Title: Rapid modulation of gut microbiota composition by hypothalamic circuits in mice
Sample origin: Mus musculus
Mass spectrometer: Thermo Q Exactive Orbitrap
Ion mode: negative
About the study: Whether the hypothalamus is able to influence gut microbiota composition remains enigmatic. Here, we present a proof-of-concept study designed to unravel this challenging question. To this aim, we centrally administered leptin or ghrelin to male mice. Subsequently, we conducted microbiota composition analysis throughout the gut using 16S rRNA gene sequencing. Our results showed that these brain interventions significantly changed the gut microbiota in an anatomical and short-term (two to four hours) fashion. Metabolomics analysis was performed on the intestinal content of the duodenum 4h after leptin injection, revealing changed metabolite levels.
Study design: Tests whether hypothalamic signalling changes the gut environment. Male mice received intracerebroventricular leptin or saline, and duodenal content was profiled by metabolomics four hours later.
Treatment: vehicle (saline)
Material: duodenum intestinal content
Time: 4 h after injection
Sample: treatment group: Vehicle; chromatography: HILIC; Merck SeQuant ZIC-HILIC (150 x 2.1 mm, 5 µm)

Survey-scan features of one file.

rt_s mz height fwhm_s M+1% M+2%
625 129.9376 7.1e4 48 - -
625 143.9531 4.5e4 16 - -
625 614.3177 4.1e4 13 - -
625 160.0417 3.6e4 22 - -
628 146.0470 5.1e5 25 - -
628 71.0139 3.8e5 80 - -
628 196.0753 2.6e5 16 - -
628 103.0048 2.3e5 22 - -
628 88.9886 1.5e5 22 - -
628 125.0005 1.3e5 29 - -
628 83.0256 1.2e5 22 - -
628 159.0674 1.0e5 32 - -
628 173.0829 9.6e4 32 - -
628 80.9560 9.5e4 16 - -
628 320.1289 9.1e4 25 - -
628 107.9951 7.4e4 32 - -
628 417.1990 6.6e4 22 - -
628 201.0889 6.5e4 35 - -
628 174.0780 6.1e4 25 - -
628 132.0315 5.8e4 44 - -
628 100.0048 5.5e4 22 - -
628 171.0674 4.7e4 16 - -
628 295.2281 3.5e4 35 - -
631 274.1406 4.5e5 19 - -
631 98.9499 3.5e5 19 - -
631 146.0834 3.3e5 19 - -
631 324.1333 2.7e5 9 - -
631 147.0310 2.1e5 25 - -
631 144.9246 2.0e5 19 - -
631 373.1731 1.4e5 16 - -
631 351.1528 1.2e5 19 - -
631 326.1306 1.1e5 13 - -
631 142.9830 8.4e4 16 - -
631 112.0418 8.4e4 25 - -
631 125.0368 7.9e4 138 - -
631 143.0361 7.6e4 70 - -
631 80.9654 7.2e4 16 - -
631 181.0724 5.3e4 60 - -
631 185.0575 4.9e4 44 - -
631 142.0158 4.4e4 13 - -
631 165.0567 4.1e4 25 - -
631 183.0052 3.9e4 19 - -
631 157.0517 3.7e4 35 - -
634 149.0465 7.5e5 25 - -
634 219.0151 6.5e5 38 9 -
634 197.0675 4.2e5 25 - -
634 131.0362 4.1e5 25 - -
634 258.1457 4.0e5 19 - -
634 207.0516 3.4e5 99 - -
634 151.0623 3.3e5 29 - -
634 303.2328 3.2e5 60 20 -
634 279.2328 3.1e5 32 - -
634 430.2307 2.6e5 9 - -
634 315.1675 2.5e5 13 - -
634 145.0518 2.3e5 25 - -
634 137.1058 2.0e5 41 - -
634 329.1833 1.8e5 19 - -
634 346.1622 1.8e5 16 - -
634 327.2333 1.7e5 29 - -
634 387.1886 1.7e5 16 - -
634 122.0869 1.4e5 19 - -
634 188.0573 1.1e5 32 - -
634 118.0523 1.1e5 86 - -
634 178.0519 1.0e5 32 - -
634 162.0241 9.8e4 25 - -
634 144.0314 9.7e4 92 - -
634 325.2388 9.6e4 51 - -
634 113.0004 9.2e4 150 - -
634 281.2486 8.5e4 41 - -
634 188.0936 8.1e4 28 - -
634 202.0364 7.8e4 28 - -
634 467.3015 6.8e4 80 - -
634 221.0307 6.8e4 25 - -
634 117.0764 6.3e4 16 - -
634 156.0676 6.1e4 38 - -
634 255.2330 6.1e4 19 - -
634 201.1140 6.1e4 25 - -
634 184.0625 5.6e4 22 - -
634 206.0829 4.1e4 25 - -
637 301.1517 6.1e5 16 - -
637 158.0833 2.3e5 25 - -
637 190.0553 2.3e5 25 - -
637 244.1304 2.3e5 13 - -
637 187.0985 1.6e5 25 - -
637 222.0270 1.1e5 25 - -
637 159.0310 1.0e5 44 - -
637 163.0411 9.0e4 29 - -
637 192.0674 8.8e4 83 - -
637 206.0466 8.6e4 32 - -
637 176.0396 8.0e4 29 - -
637 224.1298 7.9e4 22 - -
637 132.0138 7.7e4 16 - -
637 131.0475 5.9e4 44 - -
637 226.0653 5.9e4 16 - -
637 172.0626 4.8e4 38 - -
637 138.0321 4.2e4 25 - -
640 120.9290 6.6e5 16 - -
640 218.1038 2.2e5 35 - -
640 290.0647 1.8e5 13 - -
640 144.0136 1.0e5 16 - -
640 372.8127 7.1e4 13 - -
640 90.9879 6.0e4 41 - -
640 187.0732 5.9e4 25 - -
640 117.0570 5.0e4 67 - -
644 128.9542 4.0e5 16 - -
644 203.1043 2.9e5 13 - -
644 286.8534 2.4e5 16 - -
644 128.9688 1.9e5 13 - -
644 202.8928 1.4e5 16 - -
644 370.8151 9.9e4 16 - -
644 190.0516 9.7e4 32 - -
644 173.0577 5.4e4 32 - -
647 632.7296 5.9e5 13 - -
647 90.9813 3.7e5 76 - -
647 634.7284 3.3e5 13 - -
647 716.6912 2.8e5 13 - -
647 172.9866 2.3e5 19 - -
647 384.8398 1.8e5 13 - -
647 300.8783 1.7e5 13 - -
647 718.6897 1.4e5 13 - -
647 468.8019 1.3e5 13 - -
647 364.8701 1.0e5 13 - -
647 157.0378 5.9e4 19 - -
647 125.0257 4.4e4 32 - -
650 399.2755 3.1e5 76 24 -
650 114.0574 2.0e5 54 - -
650 145.9509 1.7e5 19 - -
650 248.0777 1.5e5 54 - -
650 237.0619 1.3e5 51 - -
650 423.2754 7.7e4 67 - -
650 91.9906 7.3e4 32 - -
650 230.0670 6.5e4 42 - -
650 202.0727 4.5e4 29 - -
653 154.0587 4.3e5 41 - -
653 375.2757 9.1e4 67 - -
653 150.0407 9.1e4 38 - -
653 194.0678 6.7e4 16 - -
656 124.0018 4.2e5 10 - -
660 191.9957 5.3e5 16 - -
660 90.9806 2.9e5 26 - -
660 174.0999 1.5e5 38 - -
660 144.9246 8.0e4 13 - -
660 131.0724 6.9e4 35 - -
663 163.0259 6.9e5 54 - -
663 273.0200 2.3e5 13 - -
663 185.0940 1.2e5 48 - -
663 91.0224 9.5e4 45 - -
663 96.0100 6.2e4 29 - -
663 135.0519 5.5e4 54 - -
663 202.1287 5.1e4 32 - -
663 231.1353 4.4e4 41 - -
666 86.0000 2.5e5 38 - -
666 172.9588 2.4e5 19 - -
666 446.2257 1.7e5 13 - -
666 98.9499 1.4e5 16 - -
666 130.9313 1.1e5 16 - -
666 66.0097 9.9e4 32 - -
666 135.9721 9.1e4 19 - -
666 294.0289 9.1e4 13 - -
666 453.3051 4.8e4 99 - -
666 401.2911 4.5e4 35 - -
666 124.9562 4.4e4 25 - -
669 345.1782 7.5e5 13 14 -
669 140.9874 7.4e5 16 - -
669 115.0050 7.2e5 29 - -
669 154.9998 6.4e5 16 8 -
669 128.9343 6.4e5 13 - -
669 375.1887 4.5e5 16 - -
669 122.0593 3.8e5 13 - -
669 68.9958 3.5e5 19 - -
669 187.9427 3.3e5 13 - -
669 232.9316 3.0e5 16 - -
669 119.0493 2.9e5 10 - -
669 686.1440 2.7e5 13 - -
669 386.2048 2.7e5 16 - -
669 432.2105 2.6e5 16 - -
669 514.2838 2.5e5 13 - -
669 254.9815 2.1e5 10 - -
669 77.0287 2.0e5 13 - -
669 177.0414 1.9e5 16 - -
669 402.1997 1.9e5 13 - -
669 301.1519 1.8e5 19 - -
669 229.9374 1.7e5 19 - -
669 433.1943 1.7e5 19 - -
669 203.9373 1.7e5 19 - -
669 165.0422 1.5e5 38 - -
669 171.0786 1.4e5 13 - -
669 260.1250 1.4e5 16 - -
669 169.0516 1.3e5 13 - -
669 372.1893 1.1e5 13 - -
669 83.0256 1.1e5 19 - -
669 142.9997 1.0e5 10 - -
669 286.1406 8.8e4 16 - -
669 233.9304 8.2e4 22 - -
669 99.0096 8.1e4 19 - -
669 146.0835 8.0e4 29 - -
669 186.9347 7.3e4 19 - -
669 72.9933 6.9e4 22 - -
669 109.0420 5.7e4 19 - -
669 91.0233 4.5e4 22 - -
